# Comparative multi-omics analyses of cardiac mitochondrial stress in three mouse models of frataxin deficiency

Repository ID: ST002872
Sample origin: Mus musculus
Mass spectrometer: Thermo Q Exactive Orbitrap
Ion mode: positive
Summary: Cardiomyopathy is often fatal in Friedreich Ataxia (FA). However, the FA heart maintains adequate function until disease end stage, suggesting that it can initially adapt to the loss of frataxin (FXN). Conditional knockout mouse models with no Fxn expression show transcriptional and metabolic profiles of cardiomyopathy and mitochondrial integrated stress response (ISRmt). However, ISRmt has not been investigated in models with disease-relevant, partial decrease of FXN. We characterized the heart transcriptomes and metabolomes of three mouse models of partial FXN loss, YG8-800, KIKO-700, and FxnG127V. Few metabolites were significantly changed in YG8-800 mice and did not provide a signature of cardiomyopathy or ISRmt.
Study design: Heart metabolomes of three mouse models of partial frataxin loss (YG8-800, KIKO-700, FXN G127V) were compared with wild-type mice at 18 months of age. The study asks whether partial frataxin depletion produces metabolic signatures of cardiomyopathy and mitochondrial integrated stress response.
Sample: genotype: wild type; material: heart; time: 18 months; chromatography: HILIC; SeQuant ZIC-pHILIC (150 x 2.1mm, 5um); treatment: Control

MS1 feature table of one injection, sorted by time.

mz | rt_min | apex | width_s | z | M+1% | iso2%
222.068 | 2.26 | 8.3e4 | 12 | - | - | -
213.159 | 2.26 | 6.3e4 | 182 | - | - | -
207.047 | 2.26 | 6.0e4 | 10 | - | - | -
227.079 | 2.26 | 5.7e4 | 4 | - | - | -
206.073 | 2.28 | 3.3e5 | 10 | - | - | -
472.274 | 2.28 | 3.0e5 | 11 | - | - | -
215.125 | 2.28 | 2.0e5 | 7 | - | - | -
182.154 | 2.28 | 1.6e5 | 9 | - | - | -
164.074 | 2.28 | 1.1e5 | 7 | - | - | -
437.235 | 2.28 | 9.8e4 | 9 | - | - | -
208.069 | 2.28 | 7.1e4 | 10 | - | - | -
344.206 | 2.28 | 6.4e4 | 5 | - | - | -
209.064 | 2.28 | 5.5e4 | 9 | - | - | -
117.091 | 2.28 | 5.4e4 | 5 | - | - | -
540.831 | 2.28 | 5.1e4 | 4 | - | - | -
518.818 | 2.28 | 3.7e4 | 6 | - | - | -
371.227 | 2.30 | 2.4e5 | 10 | - | - | -
210.169 | 2.30 | 2.2e5 | 7 | - | - | -
276.975 | 2.30 | 1.9e5 | 6 | - | - | -
393.209 | 2.30 | 1.3e5 | 9 | - | - | -
218.175 | 2.30 | 1.1e5 | 8 | - | - | -
409.183 | 2.30 | 9.7e4 | 9 | - | - | -
128.062 | 2.30 | 8.5e4 | 5 | - | - | -
129.069 | 2.30 | 6.0e4 | 8 | - | - | -
182.057 | 2.30 | 5.7e4 | 6 | - | - | -
292.949 | 2.30 | 5.2e4 | 5 | - | - | -
203.139 | 2.30 | 5.1e4 | 9 | - | - | -
159.100 | 2.30 | 4.7e4 | 29 | - | - | -
377.262 | 2.30 | 4.6e4 | 11 | - | - | -
167.081 | 2.30 | 4.4e4 | 6 | - | - | -
158.117 | 2.30 | 4.2e4 | 6 | - | - | -
318.001 | 2.32 | 2.8e5 | 6 | - | - | -
206.057 | 2.32 | 7.3e4 | 5 | - | - | -
228.232 | 2.32 | 6.2e4 | 284 | - | - | -
165.031 | 2.32 | 5.8e4 | 5 | - | - | -
420.258 | 2.32 | 5.8e4 | 11 | - | - | -
122.096 | 2.32 | 5.7e4 | 27 | - | - | -
166.086 | 2.32 | 5.6e4 | 10 | - | - | -
359.028 | 2.32 | 5.5e4 | 5 | - | - | -
153.138 | 2.32 | 4.8e4 | 20 | - | - | -
488.223 | 2.32 | 4.3e4 | 9 | - | - | -
114.055 | 2.32 | 4.1e4 | 14 | - | - | -
474.291 | 2.32 | 3.8e4 | 23 | - | - | -
646.400 | 2.32 | 3.8e4 | 11 | - | - | -
167.154 | 2.32 | 3.6e4 | 6 | - | - | -
234.133 | 2.32 | 3.5e4 | 6 | - | - | -
166.049 | 2.32 | 3.1e4 | 9 | - | - | -
428.248 | 2.34 | 1.7e5 | 10 | 1 | 18 | -
204.138 | 2.34 | 8.9e4 | 14 | - | - | -
156.138 | 2.34 | 7.0e4 | 19 | - | - | -
602.374 | 2.34 | 6.7e4 | 13 | - | - | -
204.159 | 2.34 | 5.6e4 | 11 | - | - | -
473.278 | 2.34 | 4.2e4 | 10 | - | - | -
284.206 | 2.34 | 4.1e4 | 10 | - | - | -
610.183 | 2.34 | 3.3e4 | 18 | - | - | -
349.183 | 2.36 | 2.7e5 | 10 | - | - | -
237.105 | 2.36 | 1.1e5 | 14 | - | - | -
267.180 | 2.36 | 8.1e4 | 9 | - | - | -
212.164 | 2.36 | 7.0e4 | 10 | - | - | -
219.113 | 2.36 | 6.4e4 | 11 | - | - | -
267.115 | 2.36 | 5.0e4 | 8 | - | - | -
195.087 | 2.36 | 4.6e4 | 17 | - | - | -
388.233 | 2.36 | 4.0e4 | 8 | - | - | -
370.294 | 2.39 | 1.8e5 | 18 | 1 | 24 | -
365.157 | 2.39 | 1.3e5 | 8 | - | - | -
172.133 | 2.39 | 6.7e4 | 19 | - | - | -
289.162 | 2.39 | 6.2e4 | 8 | - | - | -
202.086 | 2.39 | 3.9e4 | 14 | - | - | -
170.117 | 2.39 | 3.6e4 | 8 | - | - | -
385.342 | 2.39 | 2.8e4 | 18 | - | - | -
181.079 | 2.41 | 9.5e4 | 10 | - | - | -
214.180 | 2.41 | 3.7e4 | 14 | - | - | -
368.279 | 2.43 | 2.5e5 | 18 | 1 | 29 | -
558.348 | 2.43 | 8.4e4 | 15 | 1 | 29 | -
326.197 | 2.43 | 6.1e4 | 6 | - | - | -
190.144 | 2.43 | 3.9e4 | 13 | - | - | -
225.195 | 2.43 | 3.1e4 | 49 | - | - | -
166.122 | 2.43 | 2.9e4 | 13 | - | - | -
322.240 | 2.45 | 1.4e5 | 12 | - | - | -
126.091 | 2.45 | 9.0e4 | 9 | - | - | -
321.130 | 2.45 | 8.4e4 | 9 | - | - | -
384.222 | 2.45 | 5.2e4 | 10 | - | - | -
262.110 | 2.45 | 2.6e4 | 6 | - | - | -
226.098 | 2.47 | 9.3e4 | 12 | - | - | -
196.096 | 2.47 | 7.5e4 | 9 | - | - | -
139.123 | 2.47 | 6.7e4 | 10 | - | - | -
209.138 | 2.47 | 4.5e4 | 8 | - | - | -
441.331 | 2.47 | 4.5e4 | 22 | - | - | -
209.072 | 2.47 | 4.1e4 | 13 | - | - | -
198.149 | 2.47 | 3.9e4 | 17 | - | - | -
126.128 | 2.47 | 2.6e4 | 18 | - | - | -
685.202 | 2.47 | 2.6e4 | 13 | - | - | -
514.321 | 2.49 | 9.9e4 | 12 | - | - | -
184.169 | 2.49 | 7.7e4 | 17 | - | - | -
152.107 | 2.49 | 4.9e4 | 17 | - | - | -
418.264 | 2.49 | 4.1e4 | 10 | - | - | -
344.279 | 2.51 | 3.3e5 | 18 | - | - | -
154.122 | 2.51 | 4.5e4 | 14 | - | - | -
140.107 | 2.51 | 4.4e4 | 12 | - | - | -
366.263 | 2.51 | 3.4e4 | 17 | - | - | -
596.361 | 2.51 | 2.5e4 | 17 | - | - | -
338.189 | 2.51 | 2.5e4 | 18 | - | - | -
100.075 | 2.54 | 2.2e5 | 10 | 1 | 6 | -
470.295 | 2.54 | 8.9e4 | 12 | 1 | 12 | -
277.104 | 2.54 | 7.1e4 | 8 | - | - | -
104.107 | 2.54 | 5.1e4 | 22 | - | - | -
186.112 | 2.54 | 5.0e4 | 13 | - | - | -
214.141 | 2.54 | 4.3e4 | 8 | - | - | -
343.295 | 2.54 | 2.6e4 | 6 | - | - | -
185.092 | 2.56 | 3.5e4 | 43 | - | - | -
272.185 | 2.58 | 2.5e5 | 18 | 1 | 15 | -
221.125 | 2.58 | 2.4e5 | 21 | - | - | -
128.953 | 2.58 | 2.1e5 | 33 | - | - | -
387.175 | 2.58 | 1.3e5 | 10 | - | - | -
221.131 | 2.58 | 8.2e4 | 19 | - | - | -
409.157 | 2.58 | 7.8e4 | 9 | - | - | -
345.282 | 2.58 | 6.6e4 | 18 | - | - | -
177.046 | 2.58 | 5.7e4 | 12 | - | - | -
136.021 | 2.58 | 4.7e4 | 9 | - | - | -
83.058 | 2.58 | 4.3e4 | 31 | - | - | -
260.095 | 2.58 | 3.7e4 | 5 | - | - | -
141.066 | 2.58 | 3.7e4 | 23 | - | - | -
504.209 | 2.58 | 3.4e4 | 9 | - | - | -
71.990 | 2.58 | 3.2e4 | 6 | - | - | -
130.050 | 2.58 | 3.2e4 | 232 | - | - | -
134.071 | 2.58 | 3.2e4 | 167 | - | - | -
162.076 | 2.58 | 3.1e4 | 17 | - | - | -
544.331 | 2.58 | 2.7e4 | 12 | - | - | -
369.165 | 2.60 | 1.4e5 | 12 | 1 | 23 | -
157.083 | 2.60 | 1.0e5 | 8 | - | - | -
404.202 | 2.60 | 9.2e4 | 9 | - | - | -
426.269 | 2.60 | 8.1e4 | 10 | 1 | 26 | -
400.151 | 2.60 | 6.4e4 | 9 | - | - | -
117.102 | 2.60 | 4.9e4 | 191 | - | - | -
164.052 | 2.60 | 4.9e4 | 15 | - | - | -
193.002 | 2.60 | 4.3e4 | 62 | - | - | -
224.103 | 2.60 | 3.8e4 | 24 | - | - | -
223.095 | 2.60 | 3.5e4 | 9 | - | - | -
220.103 | 2.60 | 2.5e4 | 14 | - | - | -
174.149 | 2.62 | 3.8e5 | 13 | 1 | 13 | -
138.091 | 2.62 | 1.6e5 | 6 | - | - | -
441.213 | 2.62 | 1.3e5 | 15 | 1 | 26 | -
195.057 | 2.62 | 4.9e4 | 12 | - | - | -
123.091 | 2.62 | 3.8e4 | 6 | - | - | -
374.238 | 2.62 | 3.5e4 | 12 | - | - | -
219.084 | 2.62 | 3.3e4 | 5 | - | - | -
147.091 | 2.62 | 2.9e4 | 21 | - | - | -
150.091 | 2.62 | 2.6e4 | 10 | - | - | -
74.096 | 2.64 | 1.8e5 | 10 | - | - | -
83.063 | 2.64 | 4.8e4 | 39 | - | - | -
71.990 | 2.64 | 3.7e4 | 8 | - | - | -
156.102 | 2.64 | 3.6e4 | 15 | - | - | -
453.343 | 2.64 | 3.3e4 | 13 | - | - | -
500.305 | 2.64 | 3.0e4 | 12 | - | - | -
230.084 | 2.66 | 4.4e5 | 9 | 1 | 10 | -
124.076 | 2.66 | 2.9e5 | 9 | 1 | 10 | -
274.048 | 2.66 | 4.3e4 | 8 | - | - | -
233.078 | 2.69 | 7.6e4 | 8 | - | - | -
340.247 | 2.69 | 7.1e4 | 15 | - | - | -
252.066 | 2.69 | 5.7e4 | 8 | - | - | -
133.086 | 2.69 | 4.9e4 | 10 | - | - | -
130.123 | 2.69 | 4.3e4 | 13 | - | - | -
177.112 | 2.69 | 4.0e4 | 9 | - | - | -
145.076 | 2.69 | 3.3e4 | 6 | - | - | -
137.107 | 2.69 | 2.9e4 | 6 | - | - | -
388.305 | 2.69 | 2.8e4 | 18 | - | - | -
125.107 | 2.71 | 1.3e5 | 26 | - | - | -
331.204 | 2.71 | 1.2e5 | 12 | - | - | -
196.993 | 2.71 | 7.6e4 | 49 | - | - | -
268.998 | 2.71 | 6.3e4 | 30 | - | - | -
332.170 | 2.71 | 5.6e4 | 9 | - | - | -
382.243 | 2.71 | 5.6e4 | 9 | - | - | -
206.054 | 2.71 | 4.6e4 | 38 | - | - | -
242.084 | 2.71 | 3.7e4 | 6 | - | - | -
456.279 | 2.71 | 2.9e4 | 9 | - | - | -
171.076 | 2.71 | 2.8e4 | 10 | - | - | -
99.055 | 2.73 | 8.1e4 | 256 | - | - | -
340.259 | 2.73 | 4.4e4 | 15 | - | - | -
330.211 | 2.73 | 3.2e4 | 8 | - | - | -
140.010 | 2.73 | 3.0e4 | 8 | - | - | -
338.235 | 2.73 | 2.7e4 | 12 | - | - | -
207.017 | 2.73 | 2.5e4 | 49 | - | - | -
401.129 | 2.75 | 4.5e5 | 9 | 1 | 23 | 4
172.096 | 2.75 | 1.1e5 | 9 | - | - | -
147.066 | 2.75 | 7.2e4 | 8 | - | - | -
186.995 | 2.75 | 6.2e4 | 31 | - | - | -
418.117 | 2.75 | 5.0e4 | 8 | - | - | -
254.115 | 2.75 | 4.1e4 | 9 | - | - | -
178.089 | 2.75 | 4.0e4 | 8 | - | - | -
758.220 | 2.75 | 3.8e4 | 39 | - | - | -
292.035 | 2.75 | 3.2e4 | 14 | - | - | -
199.049 | 2.75 | 2.8e4 | 6 | - | - | -
360.222 | 2.75 | 2.7e4 | 6 | - | - | -
209.138 | 2.75 | 2.6e4 | 6 | - | - | -
242.059 | 2.75 | 2.5e4 | 6 | - | - | -
218.982 | 2.77 | 1.1e5 | 8 | - | - | -
383.026 | 2.77 | 8.4e4 | 5 | - | - | -
129.102 | 2.77 | 7.5e4 | 26 | - | - | -
137.071 | 2.77 | 6.9e4 | 14 | - | - | -
226.084 | 2.77 | 6.4e4 | 6 | - | - | -
